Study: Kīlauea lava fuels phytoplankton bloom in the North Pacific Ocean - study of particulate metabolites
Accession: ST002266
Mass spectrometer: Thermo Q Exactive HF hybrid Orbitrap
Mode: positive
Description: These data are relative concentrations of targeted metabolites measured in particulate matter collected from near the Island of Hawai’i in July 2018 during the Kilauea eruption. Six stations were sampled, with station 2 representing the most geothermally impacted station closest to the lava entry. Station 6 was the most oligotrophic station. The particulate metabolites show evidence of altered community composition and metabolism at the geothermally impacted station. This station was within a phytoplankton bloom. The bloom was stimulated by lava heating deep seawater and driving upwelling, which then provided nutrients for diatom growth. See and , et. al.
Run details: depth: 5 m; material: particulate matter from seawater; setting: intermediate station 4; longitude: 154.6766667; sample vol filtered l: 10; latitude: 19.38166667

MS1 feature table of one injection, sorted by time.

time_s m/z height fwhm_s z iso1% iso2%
45 190.848 3.7e5 7 - - -
45 582.578 3.6e5 4 - - -
45 231.971 3.3e5 5 - - -
45 458.708 3.3e5 7 - - -
45 196.004 2.8e5 2 - - -
45 516.666 2.5e5 5 - - -
45 355.111 2.4e5 2 - - -
45 281.898 1.9e5 6 - - -
45 333.129 7.4e5 3 - - -
45 340.793 7.4e5 10 - - -
45 114.078 7.0e5 2 - - -
45 398.752 6.0e5 7 - - -
45 278.901 6.0e5 10 - - -
45 166.064 5.4e5 11 - - -
45 456.711 5.2e5 7 - - -
45 174.112 4.9e5 4 - - -
45 130.086 4.9e5 3 - - -
45 139.143 4.6e5 2 - - -
45 702.490 4.6e5 2 - - -
45 586.572 4.4e5 3 - - -
45 542.594 3.9e5 4 - - -
45 173.916 3.8e5 9 - - -
45 219.891 3.7e5 6 - - -
45 270.964 3.7e5 9 - - -
45 177.131 3.6e5 3 - - -
45 396.815 3.5e5 3 - - -
45 250.840 3.4e5 5 - - -
45 166.916 3.3e5 9 - - -
45 472.652 3.1e5 5 - - -
45 514.669 3.0e5 6 - - -
45 342.790 2.9e5 6 - - -
45 252.801 2.9e5 7 - - -
45 311.817 2.9e5 6 - - -
45 248.952 2.7e5 6 - - -
45 442.748 2.7e5 5 - - -
45 398.734 2.6e5 5 - - -
45 574.625 2.6e5 5 - - -
45 330.746 2.6e5 4 - - -
45 191.074 2.6e5 2 - - -
45 152.033 2.4e5 7 - - -
45 514.651 2.4e5 2 - - -
45 304.914 2.4e5 5 - - -
45 328.749 2.4e5 5 - - -
45 502.704 2.4e5 6 - - -
45 313.814 2.4e5 5 - - -
45 254.834 2.3e5 5 - - -
45 294.885 2.3e5 5 - - -
45 338.857 2.3e5 8 - - -
45 760.448 2.2e5 2 - - -
45 124.087 2.1e5 6 - - -
45 210.856 2.1e5 6 - - -
45 127.050 2.0e5 1 - - -
45 698.496 2.0e5 2 - - -
45 291.789 2.0e5 2 - - -
45 196.875 1.8e5 5 - - -
45 296.882 1.8e5 5 - - -
45 158.104 9.0e5 2 - - -
45 338.796 8.2e5 8 - - -
45 149.063 6.4e5 3 - - -
45 194.878 4.5e5 6 - - -
45 119.988 4.4e5 6 - - -
45 369.127 4.0e5 1 - - -
45 454.714 3.4e5 6 - - -
45 644.531 3.4e5 4 - - -
45 414.694 3.1e5 4 - - -
45 158.081 3.0e5 3 - - -
45 400.749 2.9e5 7 - - -
45 188.128 2.8e5 4 - - -
45 291.830 2.7e5 6 - - -
45 185.092 2.7e5 2 - - -
45 279.901 2.6e5 4 - - -
45 444.745 2.4e5 7 - - -
45 247.948 2.1e5 9 - - -
45 93.022 2.0e5 6 - - -
46 209.084 8.5e5 3 - - -
46 175.108 8.1e5 3 - - -
46 215.016 6.1e5 1 - - -
46 368.719 3.1e5 6 - - -
46 195.076 3.0e5 4 - - -
46 142.010 1.8e5 4 - - -
46 94.546 9.2e5 8 - - -
46 231.134 7.0e5 2 - - -
46 348.020 5.7e5 1 - - -
46 348.070 5.3e5 2 - - -
46 183.034 4.5e5 8 - - -
46 137.998 3.2e5 8 - - -
46 162.076 3.0e5 3 - - -
46 183.036 2.4e5 7 - - -
46 163.012 2.2e5 4 - - -
46 291.105 9.2e5 3 - - -
46 118.035 8.1e5 18 - - -
46 246.955 7.6e5 8 1 23 -
46 127.073 5.2e5 2 - - -
46 160.018 5.0e5 8 - - -
46 273.094 4.7e5 2 - - -
46 454.978 4.7e5 2 - - -
46 370.052 4.2e5 2 - - -
46 229.043 4.1e5 2 - - -
46 262.933 3.3e5 8 - - -
46 512.937 2.5e5 2 - - -
46 255.987 2.2e5 7 - - -
46 392.034 2.0e5 2 - - -
46 165.089 1.7e5 5 - - -
47 244.958 9.2e5 8 - - -
47 102.022 6.4e5 18 - - -
47 167.074 5.7e5 2 - - -
47 260.936 3.9e5 8 - - -
47 145.108 3.9e5 2 - - -
47 124.037 3.5e5 10 - - -
47 244.093 2.7e5 1 - - -
47 213.036 2.4e5 5 - - -
47 216.940 1.6e5 5 - - -
47 115.958 1.4e5 7 - - -
47 156.984 4.3e5 9 - - -
47 111.092 2.1e5 4 - - -
47 145.001 1.7e5 4 - - -
47 94.066 8.9e5 7 - - -
47 265.131 7.3e5 3 - - -
47 148.043 4.5e5 5 - - -
47 223.063 3.8e5 4 - - -
47 156.102 3.4e5 4 - - -
47 326.831 2.9e5 7 - - -
47 384.789 2.2e5 6 - - -
47 328.828 2.0e5 7 - - -
47 185.031 1.6e5 4 - - -
47 111.081 1.5e5 36 - - -
48 268.872 6.0e5 9 - - -
48 186.112 5.2e5 6 - - -
48 233.872 3.5e5 8 - - -
48 391.033 3.5e5 3 - - -
48 369.051 3.4e5 3 - - -
48 386.786 2.8e5 6 - - -
48 272.962 2.0e5 5 - - -
48 238.853 1.8e5 6 - - -
48 402.685 1.4e5 4 - - -
48 282.835 7.7e5 9 - - -
48 224.876 5.9e5 11 - - -
48 139.052 2.5e5 3 - - -
48 182.067 2.3e5 4 - - -
48 267.128 2.3e5 2 - - -
48 413.015 2.2e5 2 - - -
48 284.832 1.6e5 4 - - -
48 174.995 1.3e5 7 - - -
48 96.045 3.0e5 3 - - -
48 446.742 1.5e5 4 - - -
48 126.041 1.1e5 6 - - -
49 351.116 8.0e5 2 - - -
49 130.050 4.8e5 2 - - -
49 336.859 4.7e5 9 - - -
49 373.098 3.6e5 2 - - -
49 270.869 2.9e5 8 - - -
49 215.016 2.5e5 4 - - -
49 348.148 1.8e5 3 - - -
49 369.127 1.8e5 3 - - -
49 170.047 1.3e5 4 - - -
49 129.052 5.0e5 3 - - -
49 109.102 1.5e5 45 - - -
49 101.053 1.2e5 6 - - -
49 153.057 1.1e5 2 - - -
49 130.098 8.1e5 3 - - -
49 102.092 6.4e5 24 - - -
49 168.102 3.2e5 6 - - -
49 191.054 3.5e5 4 - - -
49 122.060 2.8e5 14 - - -
49 271.129 2.4e5 3 - - -
49 306.852 1.9e5 6 - - -
49 192.159 1.9e5 2 - - -
49 151.087 1.9e5 2 - - -
49 108.045 1.6e5 10 - - -
49 159.009 1.6e5 1 - - -
49 236.998 1.3e5 3 - - -
49 210.913 1.0e5 3 - - -
50 168.088 6.1e5 2 - - -
50 284.850 2.0e5 5 - - -
50 189.076 1.7e5 1 - - -
50 91.028 1.2e5 3 - - -
50 269.873 8.9e4 3 - - -
50 251.940 7.0e5 9 - - -
50 94.547 6.5e5 10 - - -
50 188.092 3.2e5 3 - - -
50 267.918 2.1e5 6 - - -
50 364.811 1.5e5 4 - - -
50 145.050 1.3e5 5 - - -
50 185.042 9.9e4 3 - - -
51 228.924 5.8e5 11 1 15 -
51 338.960 1.1e5 3 - - -
51 207.069 7.3e5 3 - - -
51 168.096 4.6e5 2 - - -
51 229.958 3.5e5 16 - - -
51 244.902 1.3e5 5 - - -
51 119.036 9.6e4 4 - - -
51 150.077 6.8e5 2 - - -
51 245.150 4.4e5 3 - - -
51 99.056 3.8e5 25 - - -
51 313.910 1.4e5 5 - - -
51 175.119 1.3e5 2 - - -
51 144.605 1.3e5 2 - - -
51 315.944 1.2e5 4 - - -
51 332.955 9.5e4 3 - - -
51 167.093 8.8e4 2 - - -
